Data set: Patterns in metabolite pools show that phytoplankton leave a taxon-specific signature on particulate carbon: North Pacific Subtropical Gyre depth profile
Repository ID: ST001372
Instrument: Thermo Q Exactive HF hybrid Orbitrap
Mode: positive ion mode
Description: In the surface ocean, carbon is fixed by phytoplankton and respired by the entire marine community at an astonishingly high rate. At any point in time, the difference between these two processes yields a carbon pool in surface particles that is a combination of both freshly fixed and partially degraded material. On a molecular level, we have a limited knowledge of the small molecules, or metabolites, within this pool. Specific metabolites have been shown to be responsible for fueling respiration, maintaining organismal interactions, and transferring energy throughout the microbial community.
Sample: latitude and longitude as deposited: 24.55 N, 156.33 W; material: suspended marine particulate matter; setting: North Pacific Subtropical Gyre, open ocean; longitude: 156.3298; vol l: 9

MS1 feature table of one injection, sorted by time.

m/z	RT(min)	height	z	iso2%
104.071	7.95	5.3e4	-	-
98.061	7.95	4.4e4	-	-
209.154	7.95	3.9e4	-	-
231.159	7.97	5.2e4	-	-
269.147	7.97	4.6e4	-	-
196.597	7.97	4.5e4	-	-
195.123	7.99	1.1e5	-	-
102.533	7.99	1.1e5	-	-
183.140	7.99	6.3e4	-	-
188.564	8.00	1.1e5	-	-
190.050	8.01	5.0e5	-	-
192.565	8.01	1.5e5	2	-
261.128	8.01	1.3e5	1	-
245.079	8.01	8.0e4	-	-
270.131	8.01	6.3e4	-	-
229.105	8.01	6.2e4	-	-
121.029	8.01	5.7e4	-	-
180.038	8.01	4.7e4	-	-
172.052	8.02	5.1e4	-	-
131.035	8.02	4.4e4	-	-
227.164	8.02	5.3e4	-	-
157.029	8.03	7.8e4	-	-
111.044	8.04	1.7e5	-	-
195.123	8.04	1.4e5	-	-
129.055	8.04	9.1e4	-	-
183.139	8.04	6.4e4	-	-
191.053	8.04	4.9e4	-	-
156.991	8.05	1.3e5	-	-
141.047	8.06	1.3e5	-	-
219.187	8.06	5.8e4	-	-
115.039	8.06	4.9e4	-	-
195.123	8.07	1.2e5	-	-
433.223	8.08	5.9e5	1	4
450.249	8.08	2.9e5	1	-
297.628	8.08	1.1e5	2	-
393.191	8.08	7.0e4	-	-
301.180	8.08	6.8e4	-	-
331.191	8.08	6.8e4	-	-
311.186	8.09	9.7e4	1	-
434.218	8.09	4.2e4	-	-
183.140	8.10	5.9e4	-	-
199.988	8.11	5.4e5	-	-
111.021	8.12	2.9e5	-	-
347.149	8.12	5.5e4	-	-
111.044	8.13	4.6e5	-	-
99.045	8.13	2.7e5	-	-
115.039	8.13	1.9e5	-	-
113.024	8.13	8.0e4	-	-
96.045	8.13	7.0e4	-	-
231.116	8.13	5.4e4	-	-
179.107	8.13	4.9e4	-	-
141.047	8.14	3.9e5	1	-
223.163	8.14	3.0e5	1	-
126.055	8.14	1.3e5	-	-
116.053	8.14	1.2e5	-	-
201.185	8.14	1.1e5	-	-
145.050	8.14	8.9e4	-	-
110.060	8.14	8.5e4	-	-
183.140	8.14	7.9e4	-	-
111.541	8.14	7.5e4	-	-
186.076	8.14	5.5e4	-	-
183.175	8.14	5.4e4	-	-
128.071	8.14	5.4e4	-	-
185.024	8.14	5.2e4	-	-
199.169	8.17	8.0e4	-	-
111.021	8.18	2.9e5	-	-
198.011	8.18	1.7e5	-	-
156.991	8.18	1.3e5	-	-
331.248	8.18	5.4e4	1	-
346.295	8.18	4.6e4	-	-
188.564	8.19	1.1e5	-	-
226.200	8.21	5.4e4	-	-
156.991	8.21	1.3e5	-	-
277.107	8.22	2.2e5	1	-
417.228	8.22	4.2e4	-	-
347.186	8.23	8.7e4	1	-
260.555	8.25	9.7e4	2	-
281.117	8.26	8.6e4	1	-
131.035	8.26	4.3e4	-	-
225.196	8.27	4.1e5	-	-
127.039	8.27	2.3e5	-	-
141.047	8.27	1.6e5	-	-
126.055	8.27	5.0e4	-	-
433.223	8.29	6.5e4	1	-
277.180	8.29	4.0e4	-	-
111.021	8.32	3.0e5	-	-
203.201	8.35	9.0e4	-	-
358.274	8.37	5.3e4	1	-
127.039	8.37	6.3e5	-	-
111.044	8.37	2.1e5	-	-
141.047	8.37	1.7e5	-	-
129.055	8.37	9.8e4	-	-
188.564	8.37	9.6e4	-	-
126.055	8.37	8.2e4	-	-
96.045	8.37	6.7e4	-	-
99.045	8.37	6.4e4	-	-
115.039	8.37	5.8e4	-	-
231.116	8.37	4.9e4	-	-
344.259	8.38	4.9e4	-	-
315.159	8.42	2.8e5	1	-
217.122	8.42	5.9e4	-	-
235.133	8.42	5.0e4	-	-
415.233	8.42	4.4e4	-	-
129.128	8.42	5.2e5	1	-
199.169	8.42	1.6e5	1	-
183.140	8.42	7.5e4	-	-
189.607	8.42	7.1e4	-	-
94.546	8.42	6.6e4	-	-
367.212	8.42	5.5e4	1	-
170.154	8.42	5.1e4	-	-
217.180	8.42	5.1e4	-	-
238.597	8.42	4.8e4	2	-
111.117	8.43	1.8e5	-	-
234.204	8.43	6.4e4	-	-
209.060	8.43	5.6e4	-	-
211.170	8.43	5.4e4	-	-
193.159	8.43	3.9e4	-	-
111.020	8.43	2.4e5	-	-
250.178	8.43	1.4e5	-	-
111.044	8.43	5.1e4	-	-
156.991	8.44	1.4e5	-	-
273.254	8.45	1.3e5	1	-
229.180	8.45	4.1e4	-	-
131.035	8.48	4.2e4	-	-
333.206	8.48	4.2e4	-	-
316.249	8.50	6.7e4	-	-
351.217	8.50	4.7e4	-	-
213.196	8.52	6.6e4	-	-
269.211	8.52	4.9e4	-	-
209.190	8.54	2.3e5	1	-
440.286	8.54	1.1e5	1	-
191.180	8.54	8.7e4	-	-
250.217	8.54	6.8e4	-	-
135.117	8.54	4.3e4	-	-
131.035	8.55	4.3e4	-	-
111.021	8.55	3.0e5	-	-
104.031	8.55	1.8e5	-	-
349.195	8.56	6.2e4	1	-
209.060	8.56	4.1e4	-	-
199.988	8.56	5.2e5	-	-
199.169	8.56	4.2e5	1	-
111.117	8.56	2.2e5	1	-
217.180	8.56	1.0e5	1	-
189.607	8.56	7.4e4	2	-
127.039	8.57	3.0e5	-	-
141.047	8.57	1.4e5	-	-
284.041	8.57	6.1e4	-	-
111.044	8.57	5.4e4	-	-
110.060	8.57	5.2e4	-	-
372.275	8.58	4.7e4	-	-
348.259	8.58	4.6e4	-	-
325.216	8.59	6.7e4	1	40
216.096	8.59	6.7e4	-	-
401.230	8.60	5.3e4	-	-
209.117	8.60	4.0e4	-	-
356.243	8.60	2.3e5	1	-
343.227	8.60	1.9e5	1	-
599.305	8.60	1.1e5	1	-
396.275	8.60	1.1e5	1	-
333.167	8.60	9.2e4	-	-
593.296	8.60	8.4e4	1	-
615.278	8.60	7.3e4	1	-
361.238	8.60	5.8e4	-	-
255.123	8.60	5.7e4	-	-
203.604	8.60	5.2e4	-	-
156.991	8.61	1.4e5	-	-
317.196	8.61	7.3e4	-	-
245.175	8.61	4.5e4	-	-
131.035	8.61	4.1e4	-	-
610.323	8.61	3.9e4	1	-
250.217	8.61	7.4e4	-	-
153.128	8.61	4.5e4	-	-
406.223	8.63	6.0e4	-	-
612.375	8.63	5.5e4	1	-
343.154	8.63	5.3e4	1	-
378.191	8.63	4.7e4	-	-
156.991	8.65	1.3e5	-	-
435.238	8.65	4.6e4	-	-
357.169	8.65	3.9e4	-	-
188.564	8.66	1.0e5	-	-
331.248	8.66	4.6e4	-	-
240.232	8.66	4.6e4	-	-
343.296	8.67	3.6e5	1	-
156.991	8.68	1.4e5	-	-
351.217	8.68	1.3e5	1	-
201.589	8.68	1.1e5	2	-
181.122	8.68	6.0e4	-	-
387.253	8.68	4.6e4	1	-
291.123	8.68	4.3e4	-	-
127.039	8.68	1.6e5	-	-
141.047	8.68	1.4e5	-	-
111.044	8.68	8.0e4	-	-
433.223	8.68	4.8e4	1	-
373.201	8.68	4.2e4	-	-
277.180	8.70	6.2e4	-	-
167.070	8.70	5.9e4	-	-
131.035	8.70	4.0e4	-	-
305.192	8.71	5.6e4	-	-
216.095	8.71	4.0e4	-	-
111.020	8.71	2.5e5	-	-
432.239	8.74	6.2e4	1	-
387.181	8.74	5.4e4	-	-
156.991	8.76	1.3e5	-	-
180.073	8.77	4.8e5	-	-
182.033	8.77	4.3e5	-	-
192.062	8.77	3.6e5	-	-
141.051	8.77	1.9e5	-	-
165.068	8.77	1.6e5	-	-
184.030	8.77	1.3e5	-	-
115.557	8.77	1.2e5	-	-
94.546	8.77	1.1e5	-	-
110.010	8.77	4.3e4	-	-
156.991	8.78	1.3e5	-	-
351.217	8.78	6.7e4	1	-
368.244	8.78	6.5e4	1	-
345.170	8.78	5.7e4	1	-
396.275	8.78	9.1e4	1	-
333.206	8.78	5.5e4	-	-
127.039	8.79	1.8e5	-	-
141.047	8.79	1.1e5	-	-
231.116	8.79	5.8e4	-	-
111.044	8.79	5.0e4	-	-
126.055	8.79	4.6e4	-	-
167.070	8.80	5.9e4	-	-
213.185	8.80	4.3e4	-	-
124.544	8.81	1.4e5	-	-
156.991	8.81	1.3e5	-	-
195.102	8.82	1.8e5	1	-
123.046	8.83	1.0e5	-	-
359.291	8.84	5.2e4	-	-
131.035	8.84	4.2e4	-	-
271.227	8.85	4.3e4	-	-
183.175	8.87	5.3e4	-	-
295.191	8.88	1.3e5	1	-
277.180	8.88	8.0e4	1	-
358.259	8.88	5.3e4	-	-
111.021	8.89	3.2e5	-	-
267.159	8.89	8.4e4	1	-
396.275	8.89	8.1e4	1	-
371.222	8.89	7.6e4	1	-
215.090	8.89	7.1e4	-	-
344.243	8.89	4.6e4	-	-
351.217	8.89	2.0e5	1	-
131.035	8.91	4.4e4	-	-
307.227	8.93	1.5e5	1	-
289.107	8.93	8.9e4	1	-
325.238	8.93	8.6e4	1	-
309.170	8.93	6.4e4	1	-
370.296	8.93	4.0e4	-	-
135.097	8.94	3.9e5	1	-
419.243	8.94	1.1e5	1	-
192.096	8.94	3.6e5	1	-
95.050	8.94	2.0e5	-	-
193.102	8.94	1.3e5	1	-
213.185	8.94	7.5e4	-	-
131.035	8.94	4.5e4	-	-
359.243	8.95	2.8e5	1	5
313.179	8.95	1.6e5	-	-
134.090	8.95	6.8e4	-	-
268.180	8.95	6.3e4	1	-
311.186	8.96	4.4e4	-	-
249.149	8.96	4.1e4	-	-
216.097	8.96	7.1e4	-	-
231.138	8.96	5.4e4	-	-
131.035	8.96	4.8e4	-	-
307.097	8.97	9.1e4	1	-
345.067	8.99	5.0e4	-	-
343.191	9.01	4.0e4	-	-
273.112	9.02	6.2e4	-	-
131.035	9.02	4.7e4	-	-
156.991	9.03	1.3e5	-	-
351.217	9.03	7.8e4	1	-
396.275	9.03	7.6e4	1	-
419.243	9.03	6.8e4	1	-
230.248	9.06	5.5e4	-	-
123.545	9.06	4.6e4	-	-
249.182	9.06	4.2e4	-	-
417.228	9.07	1.2e5	1	-
227.201	9.08	2.1e5	1	-
329.005	9.08	7.9e4	-	-
327.008	9.08	7.8e4	-	-
319.154	9.08	5.5e4	-	-
209.154	9.09	5.3e4	-	-
354.228	9.09	4.1e4	-	-
345.067	9.09	4.6e4	-	-
272.222	9.10	7.2e4	-	-
309.170	9.10	9.4e4	1	-
131.035	9.10	4.7e4	-	-
216.096	9.10	4.4e4	-	-
376.260	9.11	3.0e5	1	-
387.217	9.11	4.2e4	1	-
95.050	9.12	3.4e5	1	-
393.286	9.12	2.2e5	1	-
127.039	9.12	1.9e5	-	-
421.318	9.12	1.4e5	1	-
188.564	9.12	1.1e5	-	-
167.107	9.12	7.9e4	-	-
94.546	9.12	7.5e4	-	-
398.242	9.12	4.9e4	-	-
153.994	9.13	3.4e5	-	-
156.991	9.13	1.9e5	-	-
351.217	9.13	1.9e5	1	-
396.275	9.13	1.5e5	1	-
368.244	9.13	1.1e5	1	-
498.328	9.13	9.5e4	1	-
305.211	9.13	8.3e4	1	-
181.015	9.13	7.4e4	-	-
373.199	9.13	6.5e4	1	-
181.048	9.13	6.2e4	-	-
107.086	9.13	4.4e4	-	-
325.238	9.13	4.9e4	-	-
131.035	9.15	4.5e4	-	-
297.206	9.17	4.4e4	-	-
141.047	9.18	5.9e5	-	-
111.044	9.18	5.8e5	-	-
99.045	9.18	2.8e5	-	-
126.055	9.18	2.8e5	-	-
195.123	9.18	2.4e5	-	-
95.050	9.18	1.7e5	-	-
110.060	9.18	1.4e5	-	-
113.060	9.18	1.4e5	-	-
130.086	9.18	1.3e5	-	-
123.056	9.18	1.2e5	-	-
96.045	9.18	1.1e5	-	-
102.055	9.18	1.0e5	-	-
98.061	9.18	8.5e4	-	-
128.071	9.18	7.9e4	-	-
103.051	9.18	6.5e4	-	-
124.040	9.18	6.1e4	-	-
112.076	9.18	6.0e4	-	-
114.055	9.18	5.8e4	-	-
113.024	9.18	5.4e4	-	-
101.060	9.18	4.4e4	-	-
143.070	9.18	4.2e4	-	-
94.546	9.18	7.3e4	-	-
304.691	9.19	1.3e5	-	-
131.035	9.19	5.1e4	-	-
371.222	9.20	9.1e4	1	-
417.228	9.20	1.8e5	1	-
353.211	9.20	6.6e4	1	-
325.216	9.20	5.6e4	1	-
431.163	9.20	4.6e4	-	-
390.137	9.20	4.6e4	-	-
304.152	9.20	4.4e4	-	-
399.217	9.20	4.3e4	-	-
208.099	9.21	3.0e5	2	-
228.612	9.21	8.7e4	2	-
415.191	9.22	3.9e4	-	-
156.991	9.22	1.6e5	-	-
95.050	9.23	2.3e5	-	-
321.243	9.23	7.0e4	1	-
209.043	9.23	6.1e4	-	-
111.044	9.23	5.4e4	-	-
267.563	9.24	3.9e4	-	-
618.328	9.26	7.4e4	1	-
623.283	9.26	7.3e4	1	-
131.035	9.26	5.5e4	-	-
156.991	9.26	1.7e5	-	-
186.185	9.27	1.8e5	1	-
188.564	9.28	9.1e4	-	-
94.546	9.28	7.8e4	-	-
396.275	9.28	6.5e4	1	-
236.112	9.28	4.2e4	-	-
333.206	9.28	3.5e5	1	-
351.217	9.28	2.4e5	1	-
368.244	9.28	7.1e4	-	-
373.199	9.28	6.9e4	-	-
305.211	9.28	5.3e4	-	-
447.238	9.29	4.6e4	1	-
216.096	9.30	4.0e4	-	-
131.035	9.31	4.6e4	-	-
123.049	9.33	6.0e5	-	-
111.021	9.33	3.8e5	-	-
321.243	9.33	1.0e5	1	-
216.095	9.34	4.5e4	-	-
419.243	9.35	5.3e5	1	4
436.270	9.35	1.8e5	1	-
401.233	9.35	1.3e5	1	-
227.201	9.35	5.1e4	-	-
290.638	9.35	6.0e4	2	-
441.225	9.35	5.2e4	1	-
463.269	9.35	4.8e4	-	-
373.238	9.35	4.0e4	-	-
95.050	9.36	1.4e5	-	-
273.185	9.37	5.8e4	-	-
243.196	9.38	5.2e4	-	-
307.227	9.38	5.0e4	-	-
153.011	9.40	7.1e4	-	-
198.017	9.40	4.2e4	-	-
110.521	9.43	1.7e5	-	-
325.216	9.43	6.1e4	-	-
343.227	9.44	4.1e4	-	-
301.180	9.45	8.2e4	1	-
361.238	9.45	4.4e4	-	-
331.191	9.45	4.2e4	-	-
188.564	9.45	1.1e5	-	-
111.021	9.46	3.8e5	-	-
355.227	9.47	4.3e5	1	-
327.232	9.47	2.1e5	1	-
298.625	9.47	1.3e5	2	-
